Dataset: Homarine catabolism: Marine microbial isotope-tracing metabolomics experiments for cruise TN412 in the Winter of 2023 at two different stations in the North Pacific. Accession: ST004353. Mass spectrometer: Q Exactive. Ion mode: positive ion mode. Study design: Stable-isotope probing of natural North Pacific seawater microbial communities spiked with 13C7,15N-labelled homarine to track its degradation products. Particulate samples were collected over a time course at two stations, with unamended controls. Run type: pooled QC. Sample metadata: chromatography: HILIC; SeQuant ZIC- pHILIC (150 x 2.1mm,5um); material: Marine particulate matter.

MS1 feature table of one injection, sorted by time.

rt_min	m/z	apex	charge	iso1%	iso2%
23.79	136.000	4.3e4	-	-	-
23.79	116.017	3.2e4	-	-	-
23.80	94.546	5.8e4	-	-	-
23.82	114.956	5.6e4	-	-	-
23.82	203.007	3.9e4	-	-	-
23.83	143.030	2.0e5	-	-	-
23.83	215.972	4.9e4	-	-	-
23.83	289.984	3.6e4	-	-	-
23.83	279.159	3.3e4	-	-	-
23.85	85.077	2.5e5	-	-	-
23.85	120.033	7.4e4	-	-	-
23.86	84.012	3.1e5	-	-	-
23.89	134.999	1.6e5	-	-	-
23.89	196.961	4.7e4	-	-	-
23.89	212.938	3.9e4	-	-	-
23.89	127.075	3.8e4	-	-	-
23.89	128.019	3.3e4	-	-	-
23.89	225.984	3.0e4	-	-	-
23.91	129.127	5.5e4	-	-	-
23.92	102.013	5.5e4	-	-	-
23.92	216.969	4.3e4	-	-	-
23.94	83.015	2.5e5	-	-	-
23.94	83.039	4.1e4	-	-	-
23.96	101.071	1.2e5	-	-	-
23.97	214.971	1.0e5	-	-	-
23.97	154.948	5.2e4	-	-	-
23.99	94.546	8.7e4	-	-	-
23.99	83.038	8.4e4	-	-	-
23.99	198.008	6.1e4	-	-	-
24.00	267.976	3.6e4	-	-	-
24.00	195.975	3.1e4	-	-	-
24.02	236.953	1.2e5	-	-	-
24.02	179.997	5.5e4	-	-	-
24.03	107.086	6.7e4	-	-	-
24.03	238.951	4.7e4	-	-	-
24.03	219.989	4.6e4	-	-	-
24.05	302.925	9.5e4	-	-	-
24.05	223.987	7.7e4	-	-	-
24.05	142.004	6.3e4	-	-	-
24.05	237.954	5.5e4	-	-	-
24.05	84.045	3.6e4	-	-	-
24.06	112.062	7.5e4	-	-	-
24.06	196.973	7.2e4	-	-	-
24.06	151.112	6.0e4	-	-	-
24.06	245.095	5.8e4	-	-	-
24.06	180.960	4.0e4	-	-	-
24.06	92.542	3.0e4	-	-	-
24.06	129.066	3.0e4	-	-	-
24.06	101.035	3.0e4	-	-	-
24.08	75.056	3.4e5	-	-	-
24.08	228.069	1.9e5	-	-	-
24.08	91.543	1.2e5	-	-	-
24.08	178.963	9.6e4	-	-	-
24.08	222.952	9.4e4	-	-	-
24.08	119.036	7.9e4	-	-	-
24.08	220.919	6.0e4	-	-	-
24.08	115.076	5.1e4	-	-	-
24.08	204.942	4.8e4	-	-	-
24.08	73.077	4.5e4	-	-	-
24.08	260.912	4.3e4	-	-	-
24.08	303.926	3.7e4	-	-	-
24.08	179.964	3.7e4	-	-	-
24.08	370.895	3.4e4	-	-	-
24.09	158.154	4.4e4	-	-	-
24.09	127.075	3.7e4	-	-	-
24.09	369.898	3.4e4	-	-	-
24.11	215.164	5.3e4	-	-	-
24.11	129.091	4.4e4	-	-	-
24.11	159.062	3.9e4	-	-	-
24.11	223.953	3.3e4	-	-	-
24.12	95.086	2.0e5	-	-	-
24.12	80.980	1.0e5	-	-	-
24.12	328.904	5.0e4	-	-	-
24.12	98.060	3.0e4	-	-	-
24.14	212.074	2.2e5	1	14	-
24.14	244.935	1.9e5	1	29	32
24.14	77.039	1.7e5	-	-	-
24.14	105.045	9.5e4	-	-	-
24.14	87.092	7.0e4	-	-	-
24.14	368.897	6.9e4	-	-	-
24.14	288.924	5.0e4	1	30	-
24.14	111.081	4.1e4	-	-	-
24.14	304.923	3.6e4	-	-	-
24.14	80.035	3.1e4	-	-	-
24.14	81.070	3.1e4	-	-	-
24.14	434.869	2.9e4	-	-	-
24.14	89.035	2.9e4	-	-	-
24.16	350.899	1.0e5	1	33	31
24.16	218.955	7.6e4	-	-	-
24.16	376.878	6.1e4	-	-	-
24.16	95.019	5.9e4	-	-	-
24.16	310.906	5.3e4	-	-	-
24.16	86.084	3.7e4	-	-	-
24.16	456.840	3.2e4	-	-	-
24.17	284.927	1.9e5	1	26	24
24.17	632.782	3.0e4	-	-	-
24.19	123.117	5.6e4	-	-	-
24.19	101.060	4.9e4	-	-	-
24.19	487.334	3.5e4	2	93	-
24.19	561.805	3.2e4	-	-	-
24.19	550.811	3.2e4	-	-	-
24.19	529.817	2.8e4	-	-	-
24.20	467.838	3.2e4	-	-	-
24.22	90.092	1.5e5	-	-	-
24.22	72.081	1.4e5	-	-	-
24.22	416.870	8.9e4	-	-	-
24.22	482.842	6.8e4	1	26	-
24.22	539.814	4.5e4	-	-	-
24.22	654.778	3.6e4	-	-	-
24.22	90.526	3.5e4	-	-	-
24.22	656.781	3.2e4	-	-	-
24.22	635.782	3.1e4	-	-	-
24.22	171.102	3.0e4	-	-	-
24.23	391.866	6.5e4	-	-	-
24.23	497.829	4.6e4	-	-	-
24.23	614.792	4.3e4	-	-	-
24.23	127.112	4.3e4	-	-	-
24.23	170.027	4.2e4	-	-	-
24.23	90.055	4.1e4	-	-	-
24.23	130.098	3.2e4	-	-	-
24.23	152.082	3.2e4	-	-	-
24.23	152.128	2.8e4	-	-	-
24.25	96.958	1.5e5	-	-	-
24.25	236.113	5.6e4	-	-	-
24.25	112.062	4.9e4	-	-	-
24.25	101.028	3.8e4	-	-	-
24.25	123.055	3.8e4	-	-	-
24.25	85.040	3.5e4	-	-	-
24.25	127.048	3.3e4	-	-	-
24.26	123.007	1.6e5	-	-	-
24.26	98.991	1.3e5	-	-	-
24.26	140.017	7.7e4	-	-	-
24.26	130.061	3.8e4	-	-	-
24.26	99.044	3.1e4	-	-	-
24.26	79.018	2.9e4	-	-	-
24.28	86.061	1.7e5	-	-	-
24.28	166.975	5.9e4	-	-	-
24.28	141.091	5.1e4	-	-	-
24.28	137.984	4.9e4	-	-	-
24.28	109.102	4.8e4	-	-	-
24.28	88.051	4.8e4	-	-	-
24.30	217.089	1.9e5	-	-	-
24.30	80.980	1.8e5	-	-	-
24.30	159.030	1.7e5	-	-	-
24.30	100.076	1.5e5	-	-	-
24.30	143.107	6.9e4	-	-	-
24.30	126.066	5.8e4	-	-	-
24.30	550.828	4.3e4	-	-	-
24.30	97.065	3.6e4	-	-	-
24.30	100.988	2.8e4	-	-	-
24.31	216.094	1.6e5	-	-	-
24.31	160.023	1.3e5	-	-	-
24.31	83.039	8.0e4	-	-	-
24.31	111.117	6.8e4	-	-	-
24.31	163.033	6.3e4	-	-	-
24.31	94.547	5.4e4	-	-	-
24.31	125.082	4.8e4	-	-	-
24.31	171.138	3.6e4	-	-	-
24.33	199.169	8.7e4	-	-	-
24.33	140.971	8.2e4	-	-	-
24.33	180.964	7.6e4	-	-	-
24.33	91.042	6.8e4	-	-	-
24.33	127.075	5.8e4	-	-	-
24.33	175.054	3.6e4	-	-	-
24.34	71.030	8.4e4	-	-	-
24.34	142.996	5.6e4	-	-	-
24.34	572.805	5.1e4	-	-	-
24.34	155.107	4.5e4	-	-	-
24.34	113.060	4.3e4	-	-	-
24.35	228.934	3.3e5	-	-	-
24.35	227.937	3.0e5	-	-	-
24.35	530.814	2.5e5	-	-	-
24.35	122.071	1.2e5	-	-	-
24.35	140.082	1.2e5	-	-	-
24.35	126.103	8.6e4	-	-	-
24.35	95.061	7.1e4	-	-	-
24.35	112.087	5.3e4	-	-	-
24.37	162.929	3.0e5	-	-	-
24.37	84.056	2.3e5	-	-	-
24.37	124.087	1.1e5	-	-	-
24.37	136.950	9.0e4	-	-	-
24.39	424.851	1.5e5	-	-	-
24.39	94.546	1.2e5	-	-	-
24.39	111.056	8.2e4	-	-	-
24.40	268.893	2.9e5	-	-	-
24.40	219.047	1.2e5	-	-	-
24.40	96.053	1.1e5	-	-	-
24.40	372.893	1.0e5	-	-	-
24.42	382.866	2.8e5	-	-	-
24.42	332.901	2.0e5	-	-	-
24.42	210.058	1.3e5	-	-	-
24.43	374.857	1.8e5	-	-	-
24.43	144.927	1.2e5	-	-	-
24.43	95.044	9.4e4	-	-	-
24.43	425.853	9.0e4	-	-	-
24.43	76.040	8.4e4	-	-	-
24.45	119.082	2.5e5	-	-	-
24.45	308.886	1.4e5	-	-	-
24.45	531.817	9.0e4	-	-	-
24.46	676.775	1.3e5	-	-	-
24.48	593.330	1.6e5	-	-	-
24.49	99.056	1.2e5	-	-	-
24.51	234.077	3.0e5	-	-	-
24.53	216.095	1.9e5	-	-	-
24.53	124.058	9.9e4	-	-	-
24.54	750.303	1.8e5	-	-	-
24.54	83.536	1.5e5	-	-	-
24.54	102.975	1.2e5	-	-	-
24.55	560.858	3.1e5	-	-	-
24.55	371.882	2.6e5	-	-	-
24.55	71.030	1.8e5	-	-	-
24.55	233.112	1.6e5	-	-	-
24.55	212.033	1.4e5	-	-	-
24.57	129.031	2.4e5	-	-	-
24.57	359.922	1.3e5	-	-	-
24.60	624.330	2.9e5	-	-	-
24.60	697.822	2.6e5	-	-	-
24.62	185.115	1.6e5	-	-	-
24.63	699.797	2.3e5	-	-	-
24.63	129.334	2.1e5	-	-	-
24.63	227.160	2.0e5	-	-	-
24.63	666.820	1.9e5	-	-	-
24.63	100.076	1.9e5	-	-	-
24.63	507.376	1.7e5	-	-	-
24.65	404.887	3.2e5	-	-	-
24.65	678.776	2.0e5	-	-	-
24.65	531.832	1.9e5	-	-	-
24.65	394.366	1.7e5	-	-	-
24.65	425.365	1.5e5	-	-	-
24.66	740.783	3.2e5	-	-	-
24.66	832.815	2.2e5	-	-	-
24.66	554.814	2.1e5	-	-	-
24.66	159.031	1.8e5	-	-	-
24.67	215.088	2.0e5	-	-	-
24.69	709.783	3.4e5	-	-	-
24.69	447.348	2.5e5	-	-	-
24.71	895.784	3.2e5	-	-	-
24.71	298.922	3.0e5	-	-	-
24.71	124.059	1.3e5	-	-	-
24.72	529.357	3.3e5	-	-	-
24.72	382.904	2.9e5	-	-	-
24.72	82.027	1.8e5	-	-	-
24.74	696.852	2.7e5	-	-	-
24.75	571.348	3.2e5	-	-	-
24.75	572.851	2.9e5	-	-	-
24.75	635.321	2.8e5	-	-	-
24.75	572.820	2.1e5	-	-	-
24.76	593.330	3.0e5	-	-	-
24.76	781.804	3.0e5	-	-	-
24.76	612.867	2.7e5	-	-	-
24.76	666.322	2.7e5	-	-	-
24.78	292.921	2.0e5	-	-	-
24.78	425.366	1.6e5	-	-	-
24.80	793.766	3.4e5	-	-	-
24.80	102.975	2.6e5	-	-	-
24.81	466.887	3.6e5	-	-	-
24.81	320.904	3.3e5	-	-	-
24.81	277.098	3.3e5	-	-	-
24.81	448.851	2.9e5	-	-	-
24.81	76.040	1.6e5	-	-	-
24.83	677.814	3.4e5	-	-	-
24.83	770.814	3.4e5	-	-	-
24.83	488.869	3.3e5	-	-	-
24.83	594.802	3.2e5	-	-	-
24.83	238.067	2.7e5	-	-	-
24.83	359.922	2.4e5	-	-	-
24.83	677.312	2.4e5	-	-	-
24.83	426.868	2.4e5	-	-	-
24.83	433.882	2.3e5	-	-	-
24.83	187.945	1.9e5	-	-	-
24.84	885.796	2.5e5	-	-	-
24.84	666.821	2.4e5	-	-	-
24.84	846.748	2.0e5	-	-	-
24.86	708.313	3.0e5	-	-	-
24.86	317.916	2.8e5	-	-	-
24.86	103.087	2.7e5	-	-	-
24.86	874.305	2.7e5	-	-	-
24.86	251.944	2.3e5	-	-	-
24.86	699.797	2.3e5	-	-	-
24.86	185.115	2.1e5	-	-	-
24.86	105.988	2.1e5	-	-	-
24.87	553.814	3.4e5	1	56	-
24.87	823.294	3.3e5	2	111	-
24.87	865.286	2.2e5	-	-	-
24.87	239.162	1.7e5	-	-	-
24.89	487.366	3.1e5	-	-	-
24.89	815.747	2.8e5	-	-	-
24.89	129.334	1.9e5	-	-	-
24.89	780.837	1.8e5	-	-	-
24.90	593.832	3.4e5	-	-	-
24.90	582.339	3.2e5	-	-	-
24.90	542.321	2.9e5	-	-	-
24.90	678.780	2.9e5	-	-	-
24.92	790.823	3.1e5	-	-	-
24.92	835.757	2.4e5	-	-	-
24.92	637.796	2.4e5	-	-	-
24.92	792.296	2.1e5	-	-	-
24.92	476.376	2.0e5	-	-	-
24.93	531.832	2.5e5	-	-	-
24.93	371.882	2.2e5	-	-	-
24.95	739.312	3.3e5	-	-	-
24.95	656.833	2.5e5	-	-	-
24.95	252.916	2.4e5	-	-	-
24.95	93.022	2.0e5	-	-	-
24.95	128.575	1.8e5	-	-	-
